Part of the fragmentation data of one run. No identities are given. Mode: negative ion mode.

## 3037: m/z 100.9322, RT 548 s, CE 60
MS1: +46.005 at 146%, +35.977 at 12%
	99.9243;100
	100.9245;9
	100.9321;6
	100.9597;3

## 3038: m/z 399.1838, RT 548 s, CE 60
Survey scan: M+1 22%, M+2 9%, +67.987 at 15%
	99.9242;100
	100.9244;5
	100.9325;3
	115.9191;22
	116.9271;77
	164.9565;4
	201.8665;4

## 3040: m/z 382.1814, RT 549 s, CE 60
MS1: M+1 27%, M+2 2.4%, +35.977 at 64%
	50.7657;7
	62.5616;8
	63.1891;8
	64.0297;9
	71.3828;9
	73.3689;10
	87.1821;8
	92.3408;21
	92.3462;13
	99.2263;10
	99.9244;100
	150.7554;10
	186.8143;12

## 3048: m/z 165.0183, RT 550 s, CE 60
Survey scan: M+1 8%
	61.9868;100
	81.0233;56
	99.1271;50
	152.0049;57

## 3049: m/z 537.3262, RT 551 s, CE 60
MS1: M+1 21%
	61.9871;11
	67.0299;11
	78.9573;13
	79.9559;100
	88.9790;11
	89.9545;11
	95.9510;84
	96.9587;63
	162.8382;28
	410.9774;12
	417.4522;12
	418.2988;13
	448.6646;13
	470.7927;12

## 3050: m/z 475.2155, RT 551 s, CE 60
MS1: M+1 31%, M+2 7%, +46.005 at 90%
	61.9868;5
	78.9576;4
	85.8776;3
	99.9243;100
	100.9246;4
	115.9192;21
	116.9271;100
	117.9269;4
	249.2391;3
	278.8783;4
	475.2150;4

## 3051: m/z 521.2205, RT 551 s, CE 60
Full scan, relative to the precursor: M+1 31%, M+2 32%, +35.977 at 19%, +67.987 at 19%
	78.9576;73
	99.9240;100
	116.9268;68
	258.2700;64

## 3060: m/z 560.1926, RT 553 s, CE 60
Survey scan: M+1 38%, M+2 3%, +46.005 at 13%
	61.9868;13
	99.9244;100
	115.9191;12
	116.9271;99
	131.0753;6
	260.2537;8
	357.2399;8
	442.8735;8
	521.1246;8

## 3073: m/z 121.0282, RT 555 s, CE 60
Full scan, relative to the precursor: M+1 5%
	58.0296;32
	61.9868;100
	62.8255;38
	71.6724;32
	77.7325;38

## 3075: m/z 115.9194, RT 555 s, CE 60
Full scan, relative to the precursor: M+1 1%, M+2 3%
	97.9298;1
	99.9243;100
	100.9244;4
	115.9193;12

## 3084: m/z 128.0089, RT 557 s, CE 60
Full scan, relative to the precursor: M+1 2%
	51.1002;80
	55.0947;73
	59.6119;67
	61.2531;76
	70.7278;93
	90.1280;82
	98.4021;100
	115.5853;100

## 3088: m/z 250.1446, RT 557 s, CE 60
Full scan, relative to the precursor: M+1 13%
	55.5304;21
	59.5771;18
	62.4305;18
	64.7855;18
	70.8668;17
	77.6048;24
	92.3415;39
	234.1126;100
	250.1444;86

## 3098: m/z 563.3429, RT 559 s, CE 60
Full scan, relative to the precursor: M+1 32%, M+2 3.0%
	57.0662;72
	79.9916;82
	86.9245;82
	106.9184;84
	198.2388;80
	370.1181;86
	406.1682;100

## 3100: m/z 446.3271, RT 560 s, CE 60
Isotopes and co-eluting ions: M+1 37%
	83.1746;40
	92.3399;62
	92.3449;100
	182.8612;48
	208.7614;48

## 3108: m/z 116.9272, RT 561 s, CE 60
	99.9243;100
	100.9244;12
	116.9271;13

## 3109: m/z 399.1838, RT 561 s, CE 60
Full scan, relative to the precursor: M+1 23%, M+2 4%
	84.9369;1
	95.0937;1
	99.9244;100
	100.9244;7
	100.9316;8
	115.9194;23
	116.9272;92
	117.9271;7
	133.8610;1
	371.3482;1

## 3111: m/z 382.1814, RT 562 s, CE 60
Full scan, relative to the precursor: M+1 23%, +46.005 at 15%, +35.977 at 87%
	99.9243;100
	115.9193;3
	116.9274;4
	168.1396;3
	240.7952;2

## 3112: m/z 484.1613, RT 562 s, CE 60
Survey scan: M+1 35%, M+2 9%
	61.9868;14
	99.9244;95
	100.9320;5
	115.9194;23
	116.9271;100
	250.2623;3
	352.1486;3

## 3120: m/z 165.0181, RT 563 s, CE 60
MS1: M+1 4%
	60.9739;52
	61.9869;100
	69.0933;61

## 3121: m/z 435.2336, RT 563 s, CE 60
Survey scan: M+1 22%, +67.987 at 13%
	59.9027;48
	72.8785;54
	72.9748;50
	99.9241;100
	141.8866;57
	152.0398;59
	193.0217;73
	381.1605;64
	395.9800;66

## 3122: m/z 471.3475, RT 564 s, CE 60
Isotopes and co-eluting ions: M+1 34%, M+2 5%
	50.1303;17
	57.8159;17
	92.3398;45
	107.2498;22
	121.0649;23
	162.5941;23
	194.4091;21
	213.5623;22
	219.5302;20
	241.6095;20
	282.4643;21
	463.1867;23
	471.3468;100

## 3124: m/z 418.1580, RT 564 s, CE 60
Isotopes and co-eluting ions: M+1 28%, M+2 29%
	61.9867;21
	77.0644;4
	99.9243;100
	100.0307;3
	118.8984;53
	139.1440;4
	140.0215;4
	159.1929;5

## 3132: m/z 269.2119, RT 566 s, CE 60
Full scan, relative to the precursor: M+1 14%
	51.2276;65
	75.5564;65
	77.2132;71
	92.3430;100
	161.0672;80
	192.7491;80

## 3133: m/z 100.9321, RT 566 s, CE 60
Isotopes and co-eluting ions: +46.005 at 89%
	99.9243;100
	100.9245;10
	100.9321;5
	100.9594;3

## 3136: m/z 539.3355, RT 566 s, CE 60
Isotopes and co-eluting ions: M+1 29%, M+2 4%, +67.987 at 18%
	61.9869;100
	85.0162;73
	264.1250;87
	386.1025;76
	471.8458;94

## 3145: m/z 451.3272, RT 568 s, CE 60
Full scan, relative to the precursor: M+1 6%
	53.7653;20
	56.1832;23
	61.9868;43
	70.7341;22
	92.3415;100
	105.4829;26
	114.5687;23
	422.9692;25
	435.8261;28
	440.5843;25

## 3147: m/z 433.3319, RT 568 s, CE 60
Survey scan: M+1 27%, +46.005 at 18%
	70.0842;78
	127.9192;90
	194.0499;100
	204.1047;77
	227.8278;84
	310.8020;91

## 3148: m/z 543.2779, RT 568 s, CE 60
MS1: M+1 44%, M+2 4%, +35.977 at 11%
	54.0725;4
	61.9868;8
	99.9243;55
	100.9321;33
	115.9193;100
	116.9273;6
	161.9274;6
	418.7089;8

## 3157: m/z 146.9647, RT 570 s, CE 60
	61.9869;100
	87.9239;1
	92.3416;1

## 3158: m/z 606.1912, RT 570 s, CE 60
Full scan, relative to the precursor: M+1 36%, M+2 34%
	68.0827;14
	77.9440;15
	79.9556;20
	81.9447;16
	125.8718;98
	127.8688;100
	159.8587;28
	227.2135;17
	272.8716;18
	364.2986;16

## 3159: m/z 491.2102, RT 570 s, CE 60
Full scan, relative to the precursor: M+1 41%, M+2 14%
	50.9115;5
	75.9979;6
	95.0651;6
	97.9196;5
	99.9242;100
	115.9194;8
	116.9272;63

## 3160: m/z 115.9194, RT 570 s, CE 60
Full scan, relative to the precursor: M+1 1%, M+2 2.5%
	97.9300;1
	99.9244;100
	100.9245;4
	115.9194;12

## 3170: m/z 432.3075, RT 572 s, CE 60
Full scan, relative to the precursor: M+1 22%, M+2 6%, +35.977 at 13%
	61.9869;100
	75.9881;2
	336.1533;2

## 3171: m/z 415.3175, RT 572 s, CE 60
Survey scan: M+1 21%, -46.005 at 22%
	73.0395;57
	99.9243;100
	124.1535;46
	129.0657;57
	195.0484;52
	214.0729;53
	256.7786;52

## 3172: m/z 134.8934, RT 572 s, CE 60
	99.9243;100
	100.9244;13
	134.8933;40

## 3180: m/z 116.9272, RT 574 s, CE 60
	99.9243;100
	100.9244;12
	116.9270;11

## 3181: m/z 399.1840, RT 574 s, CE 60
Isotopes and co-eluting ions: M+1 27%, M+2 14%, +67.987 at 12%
	54.9487;8
	99.9244;100
	115.9192;12
	116.9272;63
	190.2149;14
	237.1763;11
	238.8072;10
	278.2710;11
	288.2941;11
	361.7627;12

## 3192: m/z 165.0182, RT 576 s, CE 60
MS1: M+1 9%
	53.7015;21
	54.5189;22
	61.9868;100
	70.0963;19
	82.3967;19
	89.9241;32

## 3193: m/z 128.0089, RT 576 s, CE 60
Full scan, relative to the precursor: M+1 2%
	52.7373;80
	59.5848;84
	63.0113;84
	63.0943;100
	64.2108;81
	76.2096;83
	78.5804;87
	102.3894;99
	112.1863;89

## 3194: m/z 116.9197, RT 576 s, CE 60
	99.9243;100
	100.9244;13
	101.9227;1

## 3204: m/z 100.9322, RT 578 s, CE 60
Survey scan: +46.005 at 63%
	99.9243;100
	100.9245;9
	100.9321;6
	100.9595;2

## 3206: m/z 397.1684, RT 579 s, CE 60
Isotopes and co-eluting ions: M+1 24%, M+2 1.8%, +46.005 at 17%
	99.9244;100
	100.9241;4
	115.9192;23
	116.9271;86
	117.9274;4

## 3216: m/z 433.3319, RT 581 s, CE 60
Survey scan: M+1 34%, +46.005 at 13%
	58.8216;48
	61.3061;58
	65.1970;56
	74.3645;62
	78.7384;55
	83.7549;62
	92.3420;100
	93.4362;60
	99.9245;64
	103.6148;67
	105.3048;64
	107.4809;64
	107.5558;53
	123.4038;69
	130.2730;62

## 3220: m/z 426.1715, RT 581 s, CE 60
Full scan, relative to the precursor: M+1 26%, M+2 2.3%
	57.0085;9
	73.9989;10
	77.0511;9
	99.9244;100
	116.9268;15
	178.1850;10
	233.8745;12
	267.8121;10
	323.1117;10
	341.3138;11

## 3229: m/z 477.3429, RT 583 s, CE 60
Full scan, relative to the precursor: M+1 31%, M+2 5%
	61.0618;100
	71.9338;94
	96.9588;91
	212.0179;81
	450.7649;87

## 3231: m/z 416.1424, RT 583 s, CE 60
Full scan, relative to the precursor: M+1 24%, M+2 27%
	76.0181;10
	99.9243;100
	100.9248;14
	118.8985;59
	308.1679;11
	320.3543;11

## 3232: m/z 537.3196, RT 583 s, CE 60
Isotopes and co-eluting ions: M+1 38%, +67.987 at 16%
	61.9867;49
	64.8827;41
	78.9876;42
	79.9559;65
	96.9586;100
	167.8399;42
	316.9654;49
	371.1743;45
	394.1676;46
	440.7079;49
	510.2031;46

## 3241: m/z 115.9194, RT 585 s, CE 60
	97.9302;1
	99.9243;100
	100.9244;5
	115.9193;13

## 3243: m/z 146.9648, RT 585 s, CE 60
	61.9869;100
	87.9236;2

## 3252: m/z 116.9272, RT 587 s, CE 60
	99.9243;100
	100.9245;12
	101.9227;2
	116.9271;12

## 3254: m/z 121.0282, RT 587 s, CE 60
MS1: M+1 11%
	54.5502;18
	55.3859;14
	56.0453;15
	61.0096;17
	61.9869;100
	72.3541;17
	83.2128;17
	92.2090;17
	92.3438;30

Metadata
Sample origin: Rattus norvegicus
Mass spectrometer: Thermo Q Exactive Orbitrap
Sample: material: feces; time: 2 weeks; health: CCl4-induced liver fibrosis; dose: 100 mg/kg body weight; concentration: 100 mg/kg (body weight); chromatography: Reversed phase; ACQUITY UPLC HSS T3 (100 x 2.1mm, 1.8um)
Dataset: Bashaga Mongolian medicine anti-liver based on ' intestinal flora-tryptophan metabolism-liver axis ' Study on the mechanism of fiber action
